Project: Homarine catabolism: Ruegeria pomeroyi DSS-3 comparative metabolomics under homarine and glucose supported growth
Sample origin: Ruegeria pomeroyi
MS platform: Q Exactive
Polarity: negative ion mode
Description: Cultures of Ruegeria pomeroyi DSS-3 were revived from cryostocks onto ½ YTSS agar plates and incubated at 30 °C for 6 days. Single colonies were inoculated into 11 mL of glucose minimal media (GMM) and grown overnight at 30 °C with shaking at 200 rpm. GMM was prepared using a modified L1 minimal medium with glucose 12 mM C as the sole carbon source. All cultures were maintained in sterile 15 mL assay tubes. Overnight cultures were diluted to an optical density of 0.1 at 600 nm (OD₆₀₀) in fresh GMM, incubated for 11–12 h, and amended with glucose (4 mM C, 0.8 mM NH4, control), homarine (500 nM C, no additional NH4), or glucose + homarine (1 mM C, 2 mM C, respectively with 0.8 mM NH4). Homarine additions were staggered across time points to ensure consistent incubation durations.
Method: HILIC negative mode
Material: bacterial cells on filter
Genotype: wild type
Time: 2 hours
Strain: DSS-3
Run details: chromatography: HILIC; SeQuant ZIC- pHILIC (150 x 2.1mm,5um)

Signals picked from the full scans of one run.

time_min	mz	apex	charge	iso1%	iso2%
23.38	108.0191	9.1e5	-	-	-
23.38	121.0396	7.2e5	-	-	-
23.38	96.0079	6.7e5	-	-	-
23.38	157.0511	3.7e5	-	-	-
23.40	65.0133	1.3e6	-	-	-
23.40	120.0556	5.6e5	-	-	-
23.42	93.0082	5.5e5	-	-	-
23.43	94.9918	8.8e5	-	-	-
23.46	90.9701	1.1e6	-	-	-
23.48	81.0446	8.3e5	-	-	-
23.48	75.0075	5.9e5	-	-	-
23.48	123.0189	4.5e5	-	-	-
23.52	97.0395	7.1e5	-	-	-
23.54	105.0446	7.2e5	-	-	-
23.57	92.0242	1.7e6	-	-	-
23.57	82.0286	1.4e6	-	-	-
23.57	86.0235	1.1e6	-	-	-
23.57	74.0235	7.4e5	-	-	-
23.62	107.0351	2.1e6	-	-	-
23.62	107.0239	1.9e6	-	-	-
23.62	82.0286	1.8e6	-	-	-
23.62	95.0238	1.6e6	-	-	-
23.62	125.0345	1.5e6	-	-	-
23.62	66.0085	1.5e6	-	-	-
23.62	90.9701	1.2e6	-	-	-
23.62	69.0082	9.6e5	-	-	-
23.62	113.0345	9.4e5	-	-	-
23.62	150.0664	8.6e5	-	-	-
23.62	90.0085	4.5e5	-	-	-
23.64	132.0557	1.6e6	-	-	-
23.64	130.0400	5.3e5	-	-	-
23.64	147.0667	3.5e5	-	-	-
23.65	74.9926	5.6e5	-	-	-
23.65	61.0006	3.5e5	-	-	-
23.68	99.0188	1.2e6	-	-	-
23.68	90.9701	1.1e6	-	-	-
23.68	97.0395	9.9e5	-	-	-
23.68	105.0446	9.1e5	-	-	-
23.68	80.9639	8.7e5	-	-	-
23.70	107.0239	1.6e6	-	-	-
23.70	125.0345	1.4e6	-	-	-
23.71	96.0079	1.0e6	-	-	-
23.79	82.0286	1.6e6	-	-	-
23.79	99.0188	1.4e6	1	6	-
23.79	96.0079	1.3e6	-	-	-
23.79	97.0395	9.9e5	-	-	-
23.79	72.9919	7.0e5	-	-	-
23.79	121.0508	5.7e5	-	-	-
23.81	111.0188	1.3e6	-	-	-
23.81	107.0432	4.1e5	-	-	-
23.82	118.0399	6.0e5	-	-	-
23.84	90.9701	1.1e6	-	-	-
23.84	162.0665	5.8e5	-	-	-
23.84	159.0668	4.0e5	-	-	-
23.86	106.0399	7.0e6	-	-	-
23.86	65.9973	1.5e6	-	-	-
23.86	120.0556	6.8e5	-	-	-
23.86	133.0509	4.9e5	-	-	-
23.87	113.0345	1.2e6	-	-	-
23.87	145.0510	1.1e6	-	-	-
23.87	131.0353	6.3e5	-	-	-
23.97	76.0028	5.5e5	-	-	-
24.00	82.0286	2.0e6	-	-	-
24.00	96.0079	1.7e6	-	-	-
24.00	75.0075	1.3e6	-	-	-
24.00	163.0617	9.8e5	-	-	-
24.00	176.0458	4.7e5	-	-	-
24.00	112.0028	4.6e5	-	-	-
24.00	187.0619	4.3e5	-	-	-
24.01	160.0508	5.9e5	-	-	-
24.06	69.0082	1.2e6	-	-	-
24.06	112.0027	4.9e5	-	-	-
24.08	65.9973	1.9e6	-	-	-
24.08	96.0079	1.7e6	-	-	-
24.08	74.0235	1.7e6	-	-	-
24.08	90.9701	1.2e6	-	-	-
24.08	80.9639	1.0e6	-	-	-
24.08	114.0185	9.7e5	-	-	-
24.08	85.0031	7.8e5	-	-	-
24.08	94.0286	6.4e5	-	-	-
24.08	72.0079	6.3e5	-	-	-
24.08	189.0776	4.5e5	-	-	-
24.08	137.0458	3.9e5	-	-	-
24.09	72.9919	1.2e6	-	-	-
24.11	100.0028	7.0e5	-	-	-
24.12	112.9844	6.6e5	-	-	-
24.15	74.0235	1.7e6	-	-	-
24.15	119.0240	1.3e6	-	-	-
24.17	132.0556	1.1e6	-	-	-
24.17	123.0189	9.2e5	-	-	-
24.17	90.0085	5.8e5	-	-	-
24.17	193.0725	4.6e5	-	-	-
24.17	170.0563	3.5e5	-	-	-
24.17	177.0774	3.4e5	-	-	-
24.18	69.0082	1.2e6	-	-	-
24.18	80.9639	9.8e5	-	-	-
24.22	75.0075	1.5e6	-	-	-
24.22	81.0446	1.0e6	1	6	-
24.23	73.0157	1.6e6	-	-	-
24.28	137.0346	1.5e6	-	-	-
24.28	85.0031	9.1e5	-	-	-
24.28	112.9844	6.2e5	-	-	-
24.28	151.0504	5.1e5	-	-	-
24.28	100.0392	3.8e5	-	-	-
24.31	137.0458	3.9e5	-	-	-
24.33	97.0395	1.5e6	-	-	-
24.33	121.0396	1.5e6	-	-	-
24.33	114.0185	1.3e6	-	-	-
24.33	132.0557	1.3e6	-	-	-
24.33	123.0189	1.1e6	-	-	-
24.33	127.0502	9.3e5	-	-	-
24.33	100.0028	9.3e5	-	-	-
24.33	80.9640	8.9e5	-	-	-
24.33	94.9918	8.5e5	-	-	-
24.33	133.0397	5.8e5	-	-	-
24.33	110.0429	5.3e5	-	-	-
24.34	76.0028	8.1e5	-	-	-
24.34	123.0553	7.1e5	1	9	-
24.34	205.0726	3.9e5	-	-	-
24.38	146.0350	7.0e5	-	-	-
24.38	89.0133	3.5e5	-	-	-
24.39	66.0085	1.9e6	-	-	-
24.41	65.0133	3.2e6	-	-	-
24.41	75.0075	1.6e6	-	-	-
24.41	97.0395	1.5e6	-	-	-
24.41	85.0031	9.8e5	-	-	-
24.41	84.0079	8.9e5	-	-	-
24.41	84.0272	4.3e5	-	-	-
24.45	82.0286	2.2e6	-	-	-
24.48	61.9872	1.1e6	-	-	-
24.51	85.0031	9.9e5	-	-	-
24.51	111.0552	7.0e5	-	-	-
24.51	98.0348	5.7e5	-	-	-
24.53	73.0157	1.9e6	-	-	-
24.53	69.0082	1.6e6	-	-	-
24.53	124.0505	1.1e6	-	-	-
24.55	83.0238	1.0e7	-	-	-
24.55	109.0396	7.8e6	-	-	-
24.55	122.0349	3.9e6	-	-	-
24.55	125.0345	2.6e6	-	-	-
24.55	148.0507	2.2e6	-	-	-
24.55	82.0286	2.1e6	-	-	-
24.55	75.0075	1.9e6	-	-	-
24.55	137.0346	1.9e6	1	7	-
24.55	121.0396	1.6e6	-	-	-
24.55	72.9919	1.5e6	-	-	-
24.55	110.0348	1.3e6	1	5	-
24.55	123.0189	1.3e6	-	-	-
24.55	100.0028	1.1e6	-	-	-
24.55	150.0300	1.1e6	-	-	-
24.55	175.0618	8.5e5	-	-	-
24.55	141.0296	8.5e5	1	8	-
24.55	153.0297	6.4e5	-	-	-
24.55	161.0460	6.2e5	-	-	-
24.55	67.0289	5.7e5	-	-	-
24.55	154.0613	5.4e5	-	-	-
24.55	138.0663	5.3e5	-	-	-
24.55	135.0302	5.0e5	-	-	-
24.55	126.0186	4.6e5	-	-	-
24.55	112.0392	4.3e5	-	-	-
24.55	116.0342	4.3e5	-	-	-
24.55	173.0461	4.2e5	-	-	-
24.55	165.0409	3.7e5	-	-	-
24.55	177.0411	3.5e5	-	-	-
24.56	136.0506	3.2e6	-	-	-
24.56	74.0235	2.1e6	-	-	-
24.56	152.0456	1.4e6	1	8	-
24.56	114.0185	1.3e6	-	-	-
24.56	132.0557	1.3e6	-	-	-
24.56	164.0457	1.2e6	-	-	-
24.56	139.0503	9.7e5	-	-	-
24.56	149.0459	7.6e5	-	-	-
24.56	178.0615	6.5e5	-	-	-
24.56	102.0185	6.1e5	-	-	-
24.56	82.0398	5.3e5	-	-	-
24.56	191.0569	5.1e5	-	-	-
24.58	85.0031	9.9e5	-	-	-
24.58	105.0446	9.0e5	-	-	-
24.59	93.0082	1.2e6	-	-	-
24.62	76.0028	8.6e5	-	-	-
24.62	87.0188	4.4e5	-	-	-
24.64	92.0242	2.6e6	-	-	-
24.64	84.0079	9.0e5	-	-	-
24.65	68.0130	8.9e6	-	-	-
24.65	91.0289	3.2e6	1	8	-
24.65	95.0239	2.7e6	-	-	-
24.65	134.0349	2.1e6	1	7	-
24.65	113.0345	2.0e6	-	-	-
24.65	108.0191	1.9e6	-	-	-
24.65	137.0346	1.8e6	-	-	-
24.65	97.0395	1.8e6	-	-	-
24.65	85.0031	1.1e6	-	-	-
24.65	138.0299	1.1e6	-	-	-
24.65	81.0446	1.0e6	-	-	-
24.65	166.0614	9.5e5	-	-	-
24.65	120.0192	8.1e5	-	-	-
24.65	94.0286	7.6e5	-	-	-
24.65	118.0399	7.0e5	-	-	-
24.65	94.0035	6.6e5	-	-	-
24.65	97.0031	6.4e5	-	-	-
